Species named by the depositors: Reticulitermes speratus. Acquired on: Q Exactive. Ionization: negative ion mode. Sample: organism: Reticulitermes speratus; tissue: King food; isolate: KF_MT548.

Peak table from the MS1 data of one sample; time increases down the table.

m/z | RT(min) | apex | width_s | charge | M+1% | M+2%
483.8189 | 38.07 | 1.8e4 | 18 | - | - | -
317.8926 | 38.07 | 1.7e4 | 11 | - | - | -
229.9379 | 38.07 | 1.7e4 | 22 | - | - | -
572.7930 | 38.07 | 1.6e4 | 8 | - | - | -
327.9572 | 38.07 | 1.6e4 | 40 | - | - | -
316.8960 | 38.07 | 1.6e4 | 10 | - | - | -
357.8565 | 38.07 | 1.6e4 | 14 | - | - | -
428.8283 | 38.07 | 1.5e4 | 7 | - | - | -
341.8821 | 38.07 | 1.5e4 | 20 | - | - | -
241.9472 | 38.07 | 1.2e4 | 22 | - | - | -
439.8198 | 38.07 | 1.2e4 | 6 | - | - | -
313.1667 | 38.07 | 1.2e4 | 20 | - | - | -
298.1578 | 38.07 | 1.2e4 | 15 | - | - | -
441.8188 | 38.07 | 1.2e4 | 28 | - | - | -
257.1042 | 38.07 | 1.1e4 | 14 | - | - | -
400.8576 | 38.07 | 1.0e4 | 7 | - | - | -
245.0676 | 38.07 | 9.4e3 | 54 | - | - | -
377.8478 | 38.07 | 8.8e3 | 58 | - | - | -
271.1200 | 38.07 | 8.6e3 | 28 | - | - | -
489.8122 | 38.10 | 8.1e3 | 83 | - | - | -
286.8663 | 38.16 | 2.5e4 | 333 | - | - | -
435.8965 | 38.16 | 1.6e4 | 18 | - | - | -
520.7792 | 38.16 | 1.6e4 | 26 | - | - | -
334.9217 | 38.16 | 1.6e4 | 18 | - | - | -
519.8584 | 38.16 | 1.3e4 | 13 | - | - | -
480.8543 | 38.16 | 1.1e4 | 70 | - | - | -
328.9860 | 38.16 | 1.0e4 | 118 | - | - | -
556.8182 | 38.16 | 1.0e4 | 24 | - | - | -
557.8005 | 38.16 | 8.8e3 | 40 | - | - | -
360.9924 | 38.16 | 8.5e3 | 28 | - | - | -
313.9700 | 38.16 | 8.4e3 | 64 | - | - | -
426.8412 | 38.19 | 5.6e4 | 18 | - | - | -
442.8150 | 38.19 | 2.2e4 | 13 | - | - | -
578.7917 | 38.19 | 1.7e4 | 13 | - | - | -
443.8324 | 38.19 | 9.6e3 | 62 | - | - | -
308.9624 | 38.19 | 9.5e3 | 82 | - | - | -
742.7067 | 38.19 | 8.5e3 | 50 | - | - | -
408.8984 | 38.19 | 8.1e3 | 46 | - | - | -
728.5654 | 38.23 | 5.5e4 | 9 | 1 | 50 | -
509.8018 | 38.37 | 6.0e4 | 14 | - | - | -
420.8429 | 38.37 | 3.9e4 | 7 | - | - | -
436.8178 | 38.37 | 3.9e4 | 7 | - | - | -
348.8613 | 38.37 | 3.3e4 | 14 | - | - | -
390.8724 | 38.37 | 2.6e4 | 14 | - | - | -
432.8228 | 38.37 | 2.1e4 | 16 | - | - | -
564.8166 | 38.37 | 1.4e4 | 62 | - | - | -
530.8678 | 38.37 | 1.4e4 | 72 | - | - | -
277.0129 | 38.37 | 1.1e4 | 16 | - | - | -
233.9366 | 38.37 | 9.3e3 | 16 | - | - | -
551.7857 | 38.37 | 9.2e3 | 58 | - | - | -
814.5431 | 38.50 | 1.6e4 | 8 | 1 | 47 | -
798.5679 | 38.50 | 1.3e4 | 8 | - | - | -
585.8272 | 38.64 | 1.6e4 | 23 | - | - | -
543.8044 | 38.76 | 9.3e3 | 47 | - | - | -
714.7665 | 38.78 | 8.3e3 | 11 | - | - | -
333.9271 | 38.82 | 1.1e4 | 103 | - | - | -
780.5968 | 38.85 | 3.4e4 | 9 | - | - | -
467.8229 | 38.85 | 8.2e3 | 91 | - | - | -
707.7516 | 38.88 | 8.5e3 | 35 | - | - | -
840.5581 | 39.01 | 1.5e4 | 8 | - | - | -
824.5849 | 39.01 | 1.1e4 | 8 | - | - | -
617.7742 | 39.05 | 1.5e4 | 50 | - | - | -
466.8061 | 39.05 | 1.3e4 | 50 | - | - | -
620.8501 | 39.05 | 1.1e4 | 77 | - | - | -
660.7410 | 39.05 | 8.0e3 | 55 | - | - | -
737.7726 | 39.08 | 8.7e3 | 17 | - | - | -
348.8613 | 39.11 | 1.7e4 | 17 | - | - | -
492.8167 | 39.17 | 1.3e4 | 26 | - | - | -
726.7325 | 39.17 | 9.2e3 | 120 | - | - | -
557.8373 | 39.20 | 5.0e4 | 12 | - | - | -
507.8013 | 39.20 | 4.7e4 | 10 | - | - | -
352.8557 | 39.20 | 4.4e4 | 9 | - | - | -
465.7895 | 39.20 | 4.4e4 | 12 | - | - | -
570.7721 | 39.20 | 1.7e4 | 12 | - | - | -
529.8047 | 39.20 | 1.4e4 | 13 | - | - | -
593.7668 | 39.20 | 1.0e4 | 11 | - | - | -
463.7711 | 39.20 | 8.2e3 | 13 | - | - | -
243.0883 | 39.20 | 8.0e3 | 50 | - | - | -
437.8599 | 39.27 | 8.6e3 | 176 | - | - | -
270.8922 | 39.33 | 2.0e4 | 337 | - | - | -
754.7328 | 39.36 | 9.1e3 | 24 | - | - | -
370.8282 | 39.39 | 1.3e4 | 223 | - | - | -
555.8014 | 39.45 | 2.4e4 | 371 | - | - | -
417.8891 | 39.45 | 1.1e4 | 39 | - | - | -
618.7567 | 39.47 | 1.1e4 | 138 | - | - | -
324.9363 | 39.50 | 9.9e3 | 71 | - | - | -
408.8985 | 39.50 | 9.3e3 | 30 | - | - | -
663.7456 | 39.53 | 4.9e4 | 14 | - | - | -
510.8030 | 39.53 | 3.8e4 | 17 | - | - | -
360.8532 | 39.53 | 2.8e4 | 17 | - | - | -
257.9204 | 39.53 | 2.8e4 | 8 | - | - | -
328.9055 | 39.53 | 2.7e4 | 14 | - | - | -
236.9304 | 39.53 | 2.0e4 | 22 | - | - | -
358.8534 | 39.53 | 1.9e4 | 10 | - | - | -
396.8914 | 39.53 | 1.9e4 | 20 | - | - | -
514.7994 | 39.53 | 1.6e4 | 12 | - | - | -
357.8565 | 39.53 | 1.6e4 | 16 | - | - | -
325.9083 | 39.53 | 1.4e4 | 8 | - | - | -
363.8786 | 39.53 | 1.0e4 | 14 | - | - | -
648.7790 | 39.53 | 1.0e4 | 58 | - | - | -
519.8583 | 39.53 | 9.0e3 | 35 | - | - | -
411.8688 | 39.53 | 8.7e3 | 27 | - | - | -
348.8613 | 39.56 | 6.5e4 | 12 | - | - | -
420.8433 | 39.56 | 5.8e4 | 12 | - | - | -
273.8942 | 39.56 | 1.2e4 | 17 | - | - | -
253.1456 | 39.56 | 9.5e3 | 65 | - | - | -
299.1514 | 39.56 | 8.9e3 | 26 | - | - | -
656.7191 | 39.64 | 3.8e4 | 18 | - | - | -
451.8708 | 39.64 | 2.6e4 | 35 | - | - | -
294.9839 | 39.64 | 8.2e3 | 42 | - | - | -
536.7965 | 39.68 | 7.9e4 | 15 | - | - | -
436.8175 | 39.68 | 7.1e4 | 9 | - | - | -
617.7395 | 39.68 | 6.8e4 | 12 | - | - | -
654.7344 | 39.68 | 6.5e4 | 13 | - | - | -
366.9078 | 39.68 | 6.5e4 | 12 | - | - | -
566.7774 | 39.68 | 6.4e4 | 9 | - | - | -
637.7091 | 39.68 | 5.8e4 | 11 | - | - | -
432.8229 | 39.68 | 4.8e4 | 9 | - | - | -
367.9086 | 39.68 | 4.7e4 | 17 | - | - | -
232.9323 | 39.68 | 4.2e4 | 9 | - | - | -
416.8488 | 39.68 | 3.9e4 | 12 | - | - | -
504.8049 | 39.68 | 3.0e4 | 15 | - | - | -
409.8703 | 39.68 | 2.9e4 | 9 | - | - | -
359.9755 | 39.68 | 2.8e4 | 9 | - | - | -
341.8822 | 39.68 | 2.6e4 | 19 | - | - | -
276.8913 | 39.68 | 2.6e4 | 9 | - | - | -
425.8446 | 39.68 | 2.4e4 | 19 | - | - | -
520.7801 | 39.68 | 2.4e4 | 9 | - | - | -
588.7677 | 39.68 | 2.4e4 | 9 | - | - | -
274.8911 | 39.68 | 2.3e4 | 15 | - | - | -
488.8302 | 39.68 | 2.1e4 | 24 | - | - | -
444.8154 | 39.68 | 2.1e4 | 20 | - | - | -
281.9515 | 39.68 | 2.0e4 | 18 | - | - | -
229.9381 | 39.68 | 1.9e4 | 17 | - | - | -
428.8282 | 39.68 | 1.8e4 | 11 | - | - | -
572.7928 | 39.68 | 1.8e4 | 19 | - | - | -
262.9126 | 39.68 | 1.7e4 | 15 | - | - | -
241.9472 | 39.68 | 1.7e4 | 12 | - | - | -
580.7898 | 39.68 | 1.6e4 | 18 | - | - | -
384.8847 | 39.68 | 1.5e4 | 17 | - | - | -
385.8814 | 39.68 | 1.5e4 | 20 | - | - | -
473.8378 | 39.68 | 1.4e4 | 39 | - | - | -
435.8965 | 39.68 | 1.4e4 | 17 | - | - | -
445.8348 | 39.68 | 1.3e4 | 31 | - | - | -
328.9861 | 39.68 | 1.3e4 | 9 | - | - | -
313.9698 | 39.68 | 1.2e4 | 22 | - | - | -
384.8617 | 39.68 | 1.2e4 | 9 | - | - | -
229.8750 | 39.68 | 1.0e4 | 11 | - | - | -
669.7879 | 39.71 | 1.4e4 | 82 | - | - | -
369.8720 | 39.71 | 8.6e3 | 108 | - | - | -
469.7839 | 39.85 | 4.9e4 | 8 | - | - | -
392.9245 | 39.85 | 1.0e4 | 63 | - | - | -
623.7898 | 39.92 | 1.8e4 | 59 | - | - | -
461.8097 | 39.92 | 1.0e4 | 24 | - | - | -
535.8115 | 39.92 | 9.1e3 | 70 | - | - | -
691.7774 | 39.95 | 9.2e3 | 50 | - | - | -
569.8532 | 39.95 | 9.0e3 | 12 | - | - | -
383.8606 | 40.04 | 8.5e3 | 116 | - | - | -
254.9179 | 40.07 | 9.5e3 | 76 | - | - | -
617.7751 | 40.11 | 2.1e4 | 29 | - | - | -
537.7720 | 40.14 | 7.0e4 | 12 | - | - | -
533.7778 | 40.14 | 5.4e4 | 12 | - | - | -
621.7345 | 40.14 | 5.0e4 | 12 | - | - | -
517.8397 | 40.14 | 3.6e4 | 86 | - | - | -
358.9235 | 40.14 | 1.0e4 | 43 | - | - | -
229.1089 | 40.14 | 9.7e3 | 28 | - | - | -
449.8372 | 40.14 | 9.7e3 | 259 | - | - | -
308.9623 | 40.14 | 8.8e3 | 36 | - | - | -
525.8113 | 40.17 | 8.0e4 | 10 | - | - | -
595.7576 | 40.17 | 7.8e4 | 10 | - | - | -
463.7710 | 40.17 | 7.8e4 | 12 | - | - | -
348.8614 | 40.17 | 7.6e4 | 11 | - | - | -
504.7815 | 40.17 | 7.6e4 | 10 | - | - | -
515.7901 | 40.17 | 7.1e4 | 10 | - | - | -
366.9074 | 40.17 | 6.5e4 | 18 | - | - | -
390.8725 | 40.17 | 6.3e4 | 11 | - | - | -
549.7511 | 40.17 | 5.8e4 | 10 | - | - | -
586.7460 | 40.17 | 5.8e4 | 10 | - | - | -
362.8775 | 40.17 | 5.6e4 | 10 | - | - | -
566.7762 | 40.17 | 5.2e4 | 8 | - | - | -
436.8175 | 40.17 | 4.7e4 | 9 | - | - | -
420.8435 | 40.17 | 4.5e4 | 9 | - | - | -
637.7087 | 40.17 | 4.4e4 | 12 | - | - | -
432.8232 | 40.17 | 3.1e4 | 9 | - | - | -
416.8489 | 40.17 | 3.0e4 | 9 | - | - | -
593.7637 | 40.17 | 2.8e4 | 10 | - | - | -
536.7959 | 40.17 | 2.8e4 | 9 | - | - | -
654.7319 | 40.17 | 2.6e4 | 14 | - | - | -
266.9695 | 40.17 | 2.1e4 | 14 | - | - | -
257.9203 | 40.17 | 1.8e4 | 16 | - | - | -
225.8979 | 40.17 | 1.7e4 | 18 | - | - | -
327.9573 | 40.17 | 1.5e4 | 13 | - | - | -
236.9303 | 40.17 | 1.5e4 | 81 | - | - | -
252.9173 | 40.17 | 1.5e4 | 16 | - | - | -
229.9379 | 40.17 | 1.3e4 | 18 | - | - | -
409.8704 | 40.17 | 1.3e4 | 13 | - | - | -
251.9834 | 40.17 | 1.3e4 | 22 | - | - | -
428.8281 | 40.17 | 1.3e4 | 22 | - | - | -
484.8371 | 40.17 | 1.2e4 | 15 | - | - | -
241.9475 | 40.17 | 1.1e4 | 13 | - | - | -
